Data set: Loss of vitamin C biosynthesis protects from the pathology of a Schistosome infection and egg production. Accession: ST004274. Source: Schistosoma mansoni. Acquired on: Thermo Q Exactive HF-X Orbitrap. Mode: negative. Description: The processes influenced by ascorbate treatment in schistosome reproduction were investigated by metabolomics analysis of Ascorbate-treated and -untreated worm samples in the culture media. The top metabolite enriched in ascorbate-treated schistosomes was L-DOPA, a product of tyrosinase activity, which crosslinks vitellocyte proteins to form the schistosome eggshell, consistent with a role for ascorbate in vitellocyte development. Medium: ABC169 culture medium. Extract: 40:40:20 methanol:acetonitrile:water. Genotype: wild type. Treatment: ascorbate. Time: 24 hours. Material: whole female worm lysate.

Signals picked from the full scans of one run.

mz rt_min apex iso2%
203.037 5.75 1.3e6 -
191.020 5.75 1.0e6 -
185.057 5.75 1.0e6 -
124.991 5.75 8.7e5 -
256.094 5.75 7.4e5 -
175.072 5.75 7.2e5 -
174.017 5.75 6.5e5 -
126.020 5.75 5.8e5 -
145.062 5.75 4.7e5 -
233.048 5.75 4.0e5 -
299.092 5.75 3.2e5 -
171.077 5.75 2.9e5 -
246.110 5.75 2.9e5 -
202.040 5.75 2.3e5 -
152.996 5.75 2.2e5 -
216.099 5.75 2.0e5 -
144.030 5.77 1.3e6 -
170.997 5.77 1.2e6 -
293.028 5.77 1.1e6 -
242.078 5.77 9.3e5 -
301.014 5.77 6.3e5 -
287.008 5.77 6.0e5 -
448.179 5.77 6.0e5 -
293.014 5.77 4.0e5 -
294.993 5.77 3.6e5 -
133.033 5.77 2.1e5 -
95.980 5.77 1.3e5 -
278.964 5.79 1.2e6 -
276.966 5.79 9.2e5 -
272.944 5.79 7.2e5 -
270.946 5.79 6.1e5 -
116.050 5.79 3.1e5 -
136.892 5.79 2.8e5 -
385.975 5.79 2.2e5 -
136.863 5.79 1.5e5 -
78.919 5.81 2.6e6 -
166.054 5.81 9.4e5 -
152.886 5.81 6.1e5 -
316.071 5.81 5.4e5 -
99.009 5.81 5.3e5 -
